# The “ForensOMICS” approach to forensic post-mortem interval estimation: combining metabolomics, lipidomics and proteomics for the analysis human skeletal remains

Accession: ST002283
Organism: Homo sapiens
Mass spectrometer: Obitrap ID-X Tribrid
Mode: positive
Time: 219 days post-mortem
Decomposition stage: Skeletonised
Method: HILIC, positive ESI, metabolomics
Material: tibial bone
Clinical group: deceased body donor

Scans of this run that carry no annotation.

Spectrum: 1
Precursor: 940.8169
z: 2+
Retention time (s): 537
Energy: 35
ProductMz	Relative intensity
158.9633	0.299
226.9506	1.000
362.9255	0.389
430.9129	0.456
498.9001	0.203
566.8871	0.154
634.8747	0.090
702.8618	0.141
770.8478	0.127
838.8337	0.133
$$$$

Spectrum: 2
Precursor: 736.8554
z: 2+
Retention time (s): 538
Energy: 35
ProductMz	Relative intensity
158.9633	0.231
173.4569	0.335
173.4665	0.193
226.9506	1.000
362.9254	0.328
430.9129	0.338
498.8994	0.139
566.8865	0.172
634.8727	0.101
702.8624	0.149
$$$$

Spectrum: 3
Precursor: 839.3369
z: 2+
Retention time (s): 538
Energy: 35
ProductMz	Relative intensity
158.9634	0.269
226.9507	1.000
362.9253	0.358
430.9125	0.562
431.9158	0.057
498.8993	0.171
566.8857	0.172
634.8726	0.083
702.8610	0.050
770.8478	0.054
$$$$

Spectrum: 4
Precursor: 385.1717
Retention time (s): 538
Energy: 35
ProductMz	Relative intensity
70.0648	1.000
169.0223	0.355
189.0868	0.766
211.1066	0.418
286.1396	0.688
324.3249	0.630
368.2385	0.376
$$$$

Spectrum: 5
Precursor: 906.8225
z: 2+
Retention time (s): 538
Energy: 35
ProductMz	Relative intensity
158.9634	0.230
226.9506	1.000
294.9376	0.048
362.9253	0.415
430.9126	0.543
498.8995	0.273
566.8859	0.223
634.8732	0.092
702.8604	0.061
770.8475	0.049
$$$$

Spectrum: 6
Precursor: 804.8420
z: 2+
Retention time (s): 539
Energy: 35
ProductMz	Relative intensity
158.9635	0.348
173.4624	0.121
226.9507	1.000
362.9257	0.394
430.9134	0.424
498.9004	0.163
566.8873	0.149
634.8764	0.144
702.8627	0.129
770.8498	0.158
$$$$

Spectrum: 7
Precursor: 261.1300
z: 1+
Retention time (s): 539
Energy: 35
ProductMz	Relative intensity
108.5605	0.081
173.4571	0.859
173.4666	0.430
175.5397	0.080
261.1300	1.000
$$$$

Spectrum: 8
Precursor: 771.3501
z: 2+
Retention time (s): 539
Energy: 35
ProductMz	Relative intensity
158.9635	0.257
226.9507	1.000
227.9541	0.040
294.9379	0.058
362.9253	0.403
363.9281	0.031
430.9125	0.479
431.9154	0.040
498.8993	0.088
566.8855	0.049
$$$$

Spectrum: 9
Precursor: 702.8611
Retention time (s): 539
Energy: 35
ProductMz	Relative intensity
90.9763	0.485
158.9635	0.467
226.9507	1.000
294.9379	0.095
362.9254	0.485
430.9126	0.244
498.8993	0.025
$$$$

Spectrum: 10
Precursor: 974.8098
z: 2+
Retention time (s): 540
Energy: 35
ProductMz	Relative intensity
158.9634	0.199
173.4569	0.115
173.4664	0.072
226.9506	1.000
362.9253	0.381
430.9126	0.594
498.8996	0.244
566.8859	0.352
634.8731	0.196
702.8604	0.134
$$$$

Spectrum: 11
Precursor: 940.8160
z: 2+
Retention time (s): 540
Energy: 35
ProductMz	Relative intensity
158.9633	0.262
173.4570	0.369
173.4666	0.180
226.9507	1.000
362.9257	0.397
430.9129	0.472
498.8994	0.196
566.8863	0.173
770.8485	0.175
906.8236	0.174
$$$$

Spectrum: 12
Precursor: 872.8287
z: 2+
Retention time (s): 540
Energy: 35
ProductMz	Relative intensity
158.9633	0.250
226.9506	1.000
362.9255	0.384
430.9127	0.417
498.9005	0.234
566.8864	0.162
634.8751	0.153
702.8619	0.181
770.8476	0.172
838.8367	0.141
$$$$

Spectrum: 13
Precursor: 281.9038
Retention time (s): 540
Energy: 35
ProductMz	Relative intensity
64.0233	0.268
90.9762	1.000
171.1989	0.263
202.1615	0.274
$$$$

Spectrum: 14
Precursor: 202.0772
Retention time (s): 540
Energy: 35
ProductMz	Relative intensity
72.0589	0.031
123.0079	0.032
185.8979	0.034
202.0769	1.000
$$$$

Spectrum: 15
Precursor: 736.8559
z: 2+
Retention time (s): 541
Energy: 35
ProductMz	Relative intensity
158.9632	0.121
173.4582	1.000
173.4673	0.231
226.9504	0.624
362.9258	0.240
430.9126	0.347
803.0291	0.126
958.8674	0.119
1056.7736	0.123
1344.5865	0.133
$$$$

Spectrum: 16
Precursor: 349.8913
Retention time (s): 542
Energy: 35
ProductMz	Relative intensity
90.9762	1.000
281.9029	0.192
$$$$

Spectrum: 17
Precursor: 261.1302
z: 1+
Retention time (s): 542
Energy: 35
ProductMz	Relative intensity
74.0333	0.162
114.8390	0.200
171.9367	0.175
241.0692	0.168
261.1302	1.000
$$$$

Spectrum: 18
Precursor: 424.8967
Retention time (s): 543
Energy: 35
ProductMz	Relative intensity
90.9761	0.899
94.0444	0.248
94.1127	0.273
122.8894	0.291
220.9335	0.918
261.0576	0.284
288.9210	1.000
308.0459	0.250
318.6595	0.284
410.7119	0.280
$$$$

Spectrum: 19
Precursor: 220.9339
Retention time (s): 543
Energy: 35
ProductMz	Relative intensity
54.9875	0.303
56.9503	0.295
59.5800	0.276
90.9762	1.000
92.5134	0.264
94.2151	0.255
97.3516	0.262
107.2938	0.290
128.3514	0.278
173.4588	0.582
$$$$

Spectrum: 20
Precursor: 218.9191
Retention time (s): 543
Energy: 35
ProductMz	Relative intensity
69.9419	0.223
82.9445	1.000
93.0336	0.296
213.2146	0.222
$$$$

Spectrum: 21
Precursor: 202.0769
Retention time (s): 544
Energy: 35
ProductMz	Relative intensity
59.9047	0.035
66.0705	0.030
75.9439	0.030
95.9838	0.029
202.0769	1.000
$$$$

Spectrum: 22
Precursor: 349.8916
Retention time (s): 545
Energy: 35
ProductMz	Relative intensity
90.9762	1.000
212.9837	0.199
$$$$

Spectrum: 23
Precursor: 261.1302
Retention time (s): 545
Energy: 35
ProductMz	Relative intensity
58.9704	0.440
72.0367	0.463
99.0552	0.466
261.1294	1.000
$$$$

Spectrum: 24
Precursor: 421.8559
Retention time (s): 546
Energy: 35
ProductMz	Relative intensity
83.0024	0.641
147.1932	0.665
176.1813	0.665
245.0730	0.639
281.1883	0.698
298.2807	0.669
300.8043	0.727
302.7561	0.731
325.8730	1.000
365.8669	0.981
$$$$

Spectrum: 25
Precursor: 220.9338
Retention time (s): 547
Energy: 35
ProductMz	Relative intensity
72.2745	0.210
78.1187	0.223
89.5180	0.191
90.9762	0.258
92.3336	0.227
118.4873	0.199
173.4574	1.000
173.4663	0.369
198.9085	0.196
218.0263	0.219
$$$$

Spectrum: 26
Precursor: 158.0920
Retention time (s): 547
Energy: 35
ProductMz	Relative intensity
70.0648	0.502
104.8786	0.258
112.0859	0.229
158.0958	1.000
$$$$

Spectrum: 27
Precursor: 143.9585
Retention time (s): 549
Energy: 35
ProductMz	Relative intensity
58.0649	0.995
62.9672	1.000
90.8714	0.956
118.1279	0.800
140.0315	0.854
$$$$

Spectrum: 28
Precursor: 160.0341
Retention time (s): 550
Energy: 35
ProductMz	Relative intensity
75.0254	0.774
81.9153	1.000
84.0440	0.948
93.0362	0.827
160.0338	0.748
$$$$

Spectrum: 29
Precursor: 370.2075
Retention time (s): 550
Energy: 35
ProductMz	Relative intensity
61.0929	0.260
64.9813	0.273
71.0852	0.333
89.0592	0.353
121.0643	0.804
165.0905	0.566
170.0700	0.334
182.0901	0.316
227.1269	1.000
$$$$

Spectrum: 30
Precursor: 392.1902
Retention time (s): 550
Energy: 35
ProductMz	Relative intensity
87.9847	0.216
107.9828	0.224
164.0496	0.216
178.9848	0.241
220.8755	0.222
352.2632	0.318
392.1910	1.000
$$$$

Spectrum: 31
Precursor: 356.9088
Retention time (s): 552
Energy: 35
ProductMz	Relative intensity
90.9762	1.000
91.0240	0.317
132.1093	0.376
164.0653	0.342
218.1829	0.365
220.9333	0.685
247.2456	0.361
$$$$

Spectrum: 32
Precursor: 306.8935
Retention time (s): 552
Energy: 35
ProductMz	Relative intensity
90.9761	1.000
94.1202	0.416
100.9069	0.377
219.1745	0.498
$$$$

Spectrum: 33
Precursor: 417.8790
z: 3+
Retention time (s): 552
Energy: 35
ProductMz	Relative intensity
147.3398	0.458
147.3483	0.972
147.3578	0.841
147.3675	0.467
158.9631	0.462
173.4624	1.000
179.0775	0.434
281.9039	0.761
319.1354	0.734
410.6892	0.569
$$$$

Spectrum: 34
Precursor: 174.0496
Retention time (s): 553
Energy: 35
ProductMz	Relative intensity
58.0649	0.615
114.0909	1.000
174.0495	0.998
$$$$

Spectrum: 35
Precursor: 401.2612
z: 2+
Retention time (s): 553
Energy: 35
ProductMz	Relative intensity
89.0592	0.121
96.6234	0.111
127.2379	0.101
130.1051	0.102
158.8803	0.103
171.2094	0.115
173.4613	1.000
213.4280	0.156
695.0877	0.130
717.1613	0.163
$$$$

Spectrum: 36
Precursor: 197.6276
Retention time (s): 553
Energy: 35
ProductMz	Relative intensity
58.0648	0.594
80.4262	0.290
91.0538	1.000
94.3096	0.285
116.4512	0.291
147.3540	0.553
147.3644	0.517
147.3729	0.380
147.3828	0.292
173.4591	0.586
$$$$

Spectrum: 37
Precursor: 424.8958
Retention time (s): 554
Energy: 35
ProductMz	Relative intensity
90.9761	0.705
91.1079	0.257
107.0105	0.278
119.9258	0.259
197.0468	0.239
220.9331	1.000
239.1476	0.261
288.9207	0.438
388.8421	0.281
$$$$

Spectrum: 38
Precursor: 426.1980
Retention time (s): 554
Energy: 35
ProductMz	Relative intensity
70.0647	1.000
107.9587	0.390
122.0758	0.514
122.0806	0.418
193.0228	0.425
344.3748	0.421
$$$$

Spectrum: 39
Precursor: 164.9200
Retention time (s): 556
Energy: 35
ProductMz	Relative intensity
59.0488	0.763
61.9982	0.675
73.0496	0.689
91.8825	0.792
125.0843	0.675
140.1727	0.821
164.9200	1.000
$$$$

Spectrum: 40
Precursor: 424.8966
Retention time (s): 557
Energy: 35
ProductMz	Relative intensity
90.9761	1.000
124.8318	0.263
125.1482	0.237
159.2016	0.283
172.8089	0.278
220.9338	0.987
275.7905	0.296
288.9203	0.432
315.3886	0.277
$$$$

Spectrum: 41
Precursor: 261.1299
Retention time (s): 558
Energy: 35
ProductMz	Relative intensity
105.9777	0.349
123.8802	0.338
182.9079	0.362
261.1302	1.000
$$$$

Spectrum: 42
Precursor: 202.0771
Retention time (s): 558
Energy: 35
ProductMz	Relative intensity
58.0068	0.028
92.9978	0.031
102.0906	0.036
107.9076	0.033
137.8598	0.028
202.0769	1.000
$$$$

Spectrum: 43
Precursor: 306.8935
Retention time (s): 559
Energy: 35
ProductMz	Relative intensity
59.0558	0.512
90.9762	1.000
219.1738	0.584
237.9571	0.391
$$$$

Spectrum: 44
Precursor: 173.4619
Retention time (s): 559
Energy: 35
ProductMz	Relative intensity
50.8276	0.144
52.6657	0.134
54.7066	0.146
62.3105	0.143
71.8084	0.135
83.8627	0.147
92.1367	0.133
108.8804	0.142
110.1940	0.148
173.4615	1.000
$$$$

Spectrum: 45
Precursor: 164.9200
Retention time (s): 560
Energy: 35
ProductMz	Relative intensity
52.5362	0.877
52.5695	0.815
53.9967	0.880
56.8459	0.991
65.4073	0.994
68.2971	1.000
76.4289	0.942
89.5364	0.943
95.6059	0.966
104.6463	0.952
$$$$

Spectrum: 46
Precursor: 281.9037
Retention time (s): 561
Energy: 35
ProductMz	Relative intensity
56.6842	0.231
90.9762	1.000
103.1287	0.239
108.9757	0.240
115.2551	0.227
171.2710	0.230
172.4777	0.268
173.4626	0.436
179.6433	0.266
187.6335	0.241
$$$$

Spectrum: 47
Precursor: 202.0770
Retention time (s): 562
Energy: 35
ProductMz	Relative intensity
69.8783	0.029
102.0909	0.038
156.1227	0.031
181.9111	0.031
202.0767	1.000
$$$$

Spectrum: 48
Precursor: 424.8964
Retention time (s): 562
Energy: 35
ProductMz	Relative intensity
90.9761	1.000
100.1059	0.247
106.0600	0.227
115.9029	0.224
143.9613	0.223
220.9335	0.909
239.1477	0.370
288.9208	0.892
399.4660	0.223
$$$$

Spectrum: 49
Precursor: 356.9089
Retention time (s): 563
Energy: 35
ProductMz	Relative intensity
78.9568	0.142
90.9761	1.000
220.9335	0.819
288.9210	0.161
290.8002	0.145
296.2940	0.192
314.8154	0.160
318.3400	0.137
$$$$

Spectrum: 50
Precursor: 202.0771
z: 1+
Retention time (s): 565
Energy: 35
ProductMz	Relative intensity
73.1996	0.029
76.5612	0.030
77.3751	0.031
97.3982	0.030
107.5127	0.026
110.7635	0.031
129.5013	0.026
173.4581	0.098
202.0767	1.000
$$$$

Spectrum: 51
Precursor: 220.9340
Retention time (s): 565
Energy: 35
ProductMz	Relative intensity
83.1164	0.352
88.0575	0.306
90.9762	1.000
111.0085	0.308
115.9703	0.292
211.7812	0.329
$$$$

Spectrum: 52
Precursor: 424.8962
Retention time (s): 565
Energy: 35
ProductMz	Relative intensity
90.9761	1.000
126.0443	0.134
220.9337	0.675
269.1283	0.133
288.9208	0.561
367.7427	0.178
$$$$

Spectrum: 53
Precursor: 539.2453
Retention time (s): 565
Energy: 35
ProductMz	Relative intensity
72.1042	0.448
89.0591	1.000
276.2263	0.523
421.8501	0.529
$$$$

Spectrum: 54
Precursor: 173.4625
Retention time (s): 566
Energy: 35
ProductMz	Relative intensity
52.1712	0.181
58.6935	0.179
66.8086	0.209
86.0595	0.292
106.2030	0.202
118.2522	0.182
130.1150	0.179
134.1160	0.194
173.4640	1.000
$$$$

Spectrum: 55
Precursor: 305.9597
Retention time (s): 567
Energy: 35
ProductMz	Relative intensity
64.9633	0.340
64.9653	0.412
80.9508	0.314
99.0858	0.330
111.0562	0.331
169.9851	0.961
171.1372	0.662
189.1120	0.349
219.1735	1.000
224.2327	0.317
$$$$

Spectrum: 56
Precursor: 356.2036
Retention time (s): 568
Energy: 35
ProductMz	Relative intensity
70.0648	0.562
81.0058	0.314
90.9762	1.000
103.9961	0.426
145.8454	0.358
149.9116	0.300
155.8668	0.309
157.0990	0.308
356.2044	0.994
$$$$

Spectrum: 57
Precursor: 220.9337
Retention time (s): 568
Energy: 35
ProductMz	Relative intensity
53.0463	0.345
90.9762	1.000
130.8645	0.356
154.0193	0.369
161.1009	0.333
$$$$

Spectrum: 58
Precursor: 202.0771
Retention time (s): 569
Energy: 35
ProductMz	Relative intensity
70.0649	0.049
137.9150	0.031
186.8825	0.030
202.0769	1.000
$$$$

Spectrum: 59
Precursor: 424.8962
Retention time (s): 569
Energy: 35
ProductMz	Relative intensity
90.9761	1.000
133.0854	0.307
201.0462	0.384
220.9338	0.890
235.7887	0.234
239.1484	0.331
241.7481	0.254
288.9217	0.854
$$$$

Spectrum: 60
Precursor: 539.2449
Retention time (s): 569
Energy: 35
ProductMz	Relative intensity
89.0592	0.974
108.8788	0.893
130.8462	0.870
177.9838	0.878
250.2144	0.918
342.9072	0.866
404.8605	0.956
529.9503	1.000
$$$$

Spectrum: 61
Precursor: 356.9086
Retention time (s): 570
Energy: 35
ProductMz	Relative intensity
83.9418	0.209
89.0291	0.182
90.9761	0.833
127.8431	0.196
186.2243	0.204
220.9225	0.171
220.9338	1.000
278.8256	0.238
288.9208	0.304
289.2062	0.190
$$$$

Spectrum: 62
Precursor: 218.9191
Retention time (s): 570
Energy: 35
ProductMz	Relative intensity
55.5907	0.108
57.6327	0.104
60.3701	0.110
67.5441	0.105
76.5475	0.103
82.9444	0.354
173.4636	1.000
189.6829	0.150
$$$$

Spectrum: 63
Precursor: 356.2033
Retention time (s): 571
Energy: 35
ProductMz	Relative intensity
70.0647	0.923
124.8866	0.335
131.1435	0.318
150.1107	0.316
180.0155	0.321
189.7940	0.389
220.9343	0.349
255.2464	0.332
296.7044	0.340
356.2025	1.000
$$$$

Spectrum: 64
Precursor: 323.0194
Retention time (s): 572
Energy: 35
ProductMz	Relative intensity
108.9465	0.024
170.8480	0.026
187.0446	1.000
307.0099	0.024
$$$$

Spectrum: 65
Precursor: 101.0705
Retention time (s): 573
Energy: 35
ProductMz	Relative intensity
56.0492	1.000
56.0574	0.404
59.0601	0.422
101.0706	0.726
$$$$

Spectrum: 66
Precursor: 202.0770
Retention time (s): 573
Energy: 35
ProductMz	Relative intensity
54.9388	0.033
100.9496	0.029
179.9708	0.033
202.0769	1.000
$$$$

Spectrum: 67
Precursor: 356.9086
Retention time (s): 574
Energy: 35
ProductMz	Relative intensity
90.9761	0.944
140.9538	0.505
173.1193	0.405
180.9842	0.438
189.0584	0.396
220.9337	1.000
283.3101	0.396
284.0182	0.605
296.2933	0.719
323.1499	0.436
$$$$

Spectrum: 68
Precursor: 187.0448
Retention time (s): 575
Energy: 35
ProductMz	Relative intensity
78.0365	0.057
81.0068	0.075
83.0851	0.063
88.0212	0.107
92.0754	0.062
105.8450	0.056
118.9670	0.064
119.9746	0.191
187.0447	1.000
$$$$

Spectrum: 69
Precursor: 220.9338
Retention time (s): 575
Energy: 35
ProductMz	Relative intensity
56.4414	0.100
72.0206	0.096
84.5389	0.125
88.6419	0.106
90.9761	0.332
173.4537	0.183
173.4628	1.000
175.3841	0.106
$$$$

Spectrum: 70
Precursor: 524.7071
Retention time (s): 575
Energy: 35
ProductMz	Relative intensity
79.0513	0.530
89.0595	1.000
110.0457	0.599
204.9496	0.615
232.8748	0.550
262.2630	0.636
320.8604	0.675
342.0226	0.549
$$$$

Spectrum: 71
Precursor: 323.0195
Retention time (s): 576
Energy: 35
ProductMz	Relative intensity
186.9116	0.135
187.0446	1.000
247.9283	0.114
$$$$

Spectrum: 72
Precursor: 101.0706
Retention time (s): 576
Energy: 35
ProductMz	Relative intensity
56.0188	0.423
59.0601	1.000
86.9932	0.562
$$$$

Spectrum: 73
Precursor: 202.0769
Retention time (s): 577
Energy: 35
ProductMz	Relative intensity
62.0598	0.038
62.9826	0.033
88.9669	0.035
90.0033	0.029
202.0769	1.000
$$$$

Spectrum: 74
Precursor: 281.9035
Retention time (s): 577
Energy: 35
ProductMz	Relative intensity
90.9761	1.000
93.3765	0.284
147.3395	0.353
147.3484	0.363
147.3590	0.448
147.3665	0.457
147.3764	0.350
147.3848	0.286
173.4637	0.438
251.4929	0.281
$$$$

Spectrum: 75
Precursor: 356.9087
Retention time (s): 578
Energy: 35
ProductMz	Relative intensity
74.9786	0.139
90.9762	1.000
97.9025	0.171
220.9340	0.558
279.7523	0.151
288.9203	0.383
296.2936	0.300
$$$$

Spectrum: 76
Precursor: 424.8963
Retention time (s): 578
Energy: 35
ProductMz	Relative intensity
68.0226	0.189
89.0591	0.236
90.9762	1.000
141.8212	0.170
152.1836	0.178
183.0448	0.174
220.9335	0.673
239.1480	0.218
288.9211	0.611
412.1812	0.190
$$$$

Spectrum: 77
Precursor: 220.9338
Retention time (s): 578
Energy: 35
ProductMz	Relative intensity
88.0144	0.285
90.9762	1.000
111.1299	0.274
188.0885	0.265
$$$$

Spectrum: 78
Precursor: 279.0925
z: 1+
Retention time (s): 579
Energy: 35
ProductMz	Relative intensity
63.6528	0.172
64.9724	0.203
72.5374	0.168
97.4777	0.163
99.7448	0.158
113.3499	0.164
161.0560	0.168
173.4595	1.000
$$$$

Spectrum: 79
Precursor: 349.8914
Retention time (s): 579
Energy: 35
ProductMz	Relative intensity
81.9694	0.153
90.9762	1.000
91.0911	0.170
97.0970	0.176
151.0958	0.243
152.9241	0.168
153.1335	0.159
262.7706	0.212
269.8776	0.206
335.4068	0.162
$$$$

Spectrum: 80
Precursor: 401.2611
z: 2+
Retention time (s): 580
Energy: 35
ProductMz	Relative intensity
89.0591	0.431
133.0852	0.398
153.9035	0.211
173.4550	0.599
173.4651	1.000
192.7992	0.260
196.6421	0.222
505.8060	0.288
564.9426	0.302
727.3560	0.294
$$$$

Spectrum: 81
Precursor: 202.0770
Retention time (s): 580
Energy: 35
ProductMz	Relative intensity
62.0598	0.038
90.1139	0.034
104.1438	0.039
202.0770	1.000
$$$$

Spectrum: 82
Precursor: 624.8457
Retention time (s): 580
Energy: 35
ProductMz	Relative intensity
89.0591	0.676
90.9763	0.775
151.0378	0.543
226.9511	1.000
297.9579	0.562
331.1279	0.683
516.6713	0.574
551.7009	0.521
573.1132	0.583
579.9775	0.524
$$$$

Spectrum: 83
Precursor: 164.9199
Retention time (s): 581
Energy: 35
ProductMz	Relative intensity
54.7099	0.453
62.9814	0.542
102.8121	0.451
106.6971	0.413
147.3402	0.444
147.3487	0.549
147.3575	1.000
147.3669	0.544
147.3756	0.795
147.3836	0.490
$$$$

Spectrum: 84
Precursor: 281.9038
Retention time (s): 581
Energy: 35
ProductMz	Relative intensity
56.8653	0.343
61.6572	0.346
90.9762	1.000
135.0615	0.320
147.3394	0.342
147.3493	0.432
147.3596	0.696
147.3682	0.577
147.3884	0.376
173.4631	0.782
$$$$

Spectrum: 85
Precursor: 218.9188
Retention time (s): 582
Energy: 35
ProductMz	Relative intensity
66.9170	0.336
82.9444	1.000
151.8054	0.320
$$$$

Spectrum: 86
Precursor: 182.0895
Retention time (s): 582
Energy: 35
ProductMz	Relative intensity
165.1130	0.335
173.4564	0.937
173.4662	0.922
182.0893	1.000
$$$$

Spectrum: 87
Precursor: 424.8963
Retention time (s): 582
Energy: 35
ProductMz	Relative intensity
89.0594	0.252
90.9762	0.960
90.9806	0.222
220.9335	0.941
288.9204	1.000
367.4237	0.263
$$$$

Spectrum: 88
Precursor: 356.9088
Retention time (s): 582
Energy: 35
ProductMz	Relative intensity
70.0648	0.319
90.9761	1.000
117.0240	0.188
220.9339	0.687
283.3378	0.230
288.9213	0.354
296.2936	0.342
316.3218	0.200
349.9225	0.210
$$$$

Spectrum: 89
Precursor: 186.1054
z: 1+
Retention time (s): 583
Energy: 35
ProductMz	Relative intensity
57.0695	0.571
60.0805	0.416
85.1007	0.205
127.0318	1.000
186.1051	0.677
$$$$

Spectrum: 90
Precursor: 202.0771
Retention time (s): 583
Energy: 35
ProductMz	Relative intensity
89.0432	0.033
91.8700	0.033
102.0907	0.039
202.0769	1.000
$$$$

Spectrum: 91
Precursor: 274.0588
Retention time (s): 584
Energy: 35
ProductMz	Relative intensity
59.0726	0.377
81.8960	0.373
93.0617	0.414
186.9903	0.886
214.9853	0.462
228.0801	1.000
229.8745	0.427
274.0586	0.392
$$$$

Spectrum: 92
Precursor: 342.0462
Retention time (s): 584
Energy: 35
ProductMz	Relative intensity
87.0434	0.307
91.0790	0.278
91.9659	0.241
96.1069	0.268
186.9907	0.423
214.9852	0.593
217.0357	0.268
274.0584	1.000
$$$$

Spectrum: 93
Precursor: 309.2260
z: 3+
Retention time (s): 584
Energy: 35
ProductMz	Relative intensity
151.3104	0.347
173.4614	1.000
186.7902	0.309
203.6278	0.312
211.5309	0.314
243.2940	0.347
254.4730	0.343
327.1942	0.398
470.1658	0.375
568.5667	0.427
$$$$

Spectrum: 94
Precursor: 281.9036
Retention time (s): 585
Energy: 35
ProductMz	Relative intensity
57.4969	0.094
76.2785	0.087
86.9676	0.090
90.9761	0.196
93.7719	0.080
107.2986	0.096
140.2149	0.083
155.4445	0.080
173.4612	1.000
195.5029	0.085
$$$$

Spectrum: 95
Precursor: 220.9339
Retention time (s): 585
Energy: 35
ProductMz	Relative intensity
54.5329	0.237
69.7188	0.206
69.9480	0.244
87.7811	0.226
90.9761	0.936
107.8345	0.228
111.4038	0.263
113.5715	0.220
173.4563	1.000
173.4659	0.900
$$$$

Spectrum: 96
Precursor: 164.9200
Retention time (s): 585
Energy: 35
ProductMz	Relative intensity
74.1437	0.597
93.1336	0.583
97.6537	0.669
164.9202	1.000
$$$$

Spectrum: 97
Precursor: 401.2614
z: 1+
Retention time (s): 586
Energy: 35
ProductMz	Relative intensity
69.9558	0.378
89.0592	1.000
97.1042	0.356
133.0852	0.525
154.1715	0.420
158.1649	0.355
190.9608	0.377
201.8546	0.380
243.8759	0.385
263.9836	0.440
$$$$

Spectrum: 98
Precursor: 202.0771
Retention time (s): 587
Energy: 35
ProductMz	Relative intensity
73.9514	0.031
179.7956	0.030
191.0147	0.030
200.2038	0.030
202.0770	1.000
$$$$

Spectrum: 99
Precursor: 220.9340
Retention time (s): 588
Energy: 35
ProductMz	Relative intensity
57.0579	0.254
74.1063	0.217
88.0565	0.242
90.9763	1.000
102.1178	0.240
$$$$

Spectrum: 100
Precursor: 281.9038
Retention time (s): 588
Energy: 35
ProductMz	Relative intensity
73.0276	0.387
84.8829	0.289
87.0435	0.408
90.9762	1.000
106.9371	0.305
129.0147	0.377
143.8492	0.290
$$$$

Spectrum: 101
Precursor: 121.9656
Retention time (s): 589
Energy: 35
ProductMz	Relative intensity
62.1905	0.810
72.6332	0.681
93.0567	1.000
94.8029	0.763
104.2463	0.705
107.9455	0.733
$$$$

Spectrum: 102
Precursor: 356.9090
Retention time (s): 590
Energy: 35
ProductMz	Relative intensity
87.8998	0.206
90.9761	1.000
96.9687	0.243
140.1158	0.264
194.1018	0.241
220.9333	0.772
288.9218	0.323
296.8922	0.245
$$$$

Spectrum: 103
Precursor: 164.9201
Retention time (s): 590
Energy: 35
ProductMz	Relative intensity
62.9814	1.000
71.5689	0.800
84.2664	0.710
123.6401	0.783
131.5034	0.683
148.8845	0.774
$$$$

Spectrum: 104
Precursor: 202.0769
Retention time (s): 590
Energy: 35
ProductMz	Relative intensity
64.9098	0.026
88.0283	0.027
152.1422	0.042
156.9873	0.028
202.0768	1.000
$$$$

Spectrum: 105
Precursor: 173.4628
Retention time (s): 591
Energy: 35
ProductMz	Relative intensity
68.0003	0.795
70.0648	1.000
142.0807	0.813
160.1456	0.819
169.0449	0.737
171.8244	0.732
$$$$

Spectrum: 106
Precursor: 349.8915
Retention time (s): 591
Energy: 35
ProductMz	Relative intensity
87.9338	0.192
90.9761	1.000
151.0958	0.217
$$$$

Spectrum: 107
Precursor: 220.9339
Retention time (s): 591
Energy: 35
ProductMz	Relative intensity
87.1669	0.179
88.6031	0.162
90.9762	1.000
137.1000	0.187
140.2468	0.162
152.9924	0.186
173.4619	0.959
190.2829	0.169
$$$$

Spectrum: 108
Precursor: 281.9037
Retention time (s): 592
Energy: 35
ProductMz	Relative intensity
73.0259	0.360
90.9762	1.000
109.0986	0.339
121.0518	0.351
134.0958	0.463
218.0084	0.416
221.2001	0.350
272.2366	0.409
$$$$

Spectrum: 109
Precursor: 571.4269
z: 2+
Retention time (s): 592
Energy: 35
ProductMz	Relative intensity
133.0852	0.954
147.3514	0.502
147.3607	0.918
147.3704	0.739
173.4634	1.000
177.1112	0.598
358.2437	0.555
589.8022	0.506
721.5317	0.584
933.6328	0.665
$$$$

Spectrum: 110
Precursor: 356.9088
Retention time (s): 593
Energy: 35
ProductMz	Relative intensity
70.0369	0.247
90.9762	1.000
95.0338	0.194
205.0465	0.195
220.9336	0.723
221.9084	0.253
226.2440	0.196
296.2921	0.249
$$$$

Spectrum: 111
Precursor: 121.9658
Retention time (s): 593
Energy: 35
ProductMz	Relative intensity
58.0016	0.919
74.0703	0.867
94.8650	1.000
$$$$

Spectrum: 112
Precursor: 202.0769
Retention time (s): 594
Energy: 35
ProductMz	Relative intensity
52.9456	0.026
79.1053	0.033
85.8813	0.031
102.0908	0.035
202.0768	1.000
$$$$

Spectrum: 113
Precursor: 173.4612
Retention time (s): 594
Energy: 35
ProductMz	Relative intensity
51.6643	0.327
54.2028	0.321
79.9108	0.384
87.8746	0.357
147.3495	0.496
147.3586	1.000
147.3682	0.434
147.3771	0.399
147.3857	0.443
173.4617	0.698
$$$$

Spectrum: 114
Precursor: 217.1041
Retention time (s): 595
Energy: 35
ProductMz	Relative intensity
60.0388	0.127
65.0004	0.184
65.0117	0.147
75.9633	0.150
80.9474	1.000
90.8941	0.180
90.9761	0.216
155.0695	0.158
160.1151	0.136
217.1037	0.797
$$$$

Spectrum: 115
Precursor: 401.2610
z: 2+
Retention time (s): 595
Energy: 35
ProductMz	Relative intensity
148.1836	0.148
153.0851	0.171
173.4626	1.000
210.3594	0.169
232.1266	0.178
277.3347	0.157
287.4828	0.148
328.6334	0.149
767.9765	0.232
773.7103	0.179
$$$$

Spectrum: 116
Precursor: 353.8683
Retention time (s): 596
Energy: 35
ProductMz	Relative intensity
68.9299	0.689
87.0435	0.703
103.0748	0.860
113.8539	0.736
121.0818	0.565
258.8931	0.861
325.8717	1.000
334.4166	0.838
$$$$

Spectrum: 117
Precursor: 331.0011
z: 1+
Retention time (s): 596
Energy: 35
ProductMz	Relative intensity
72.0826	0.152
77.0810	0.164
98.9836	1.000
146.8210	0.170
218.0048	0.181
301.3206	0.179
307.7886	0.184
$$$$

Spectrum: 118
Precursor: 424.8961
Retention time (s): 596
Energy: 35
ProductMz	Relative intensity
90.9761	0.866
92.0925	0.316
93.1206	0.285
119.8757	0.281
169.0000	0.251
220.9338	1.000
288.9201	0.749
$$$$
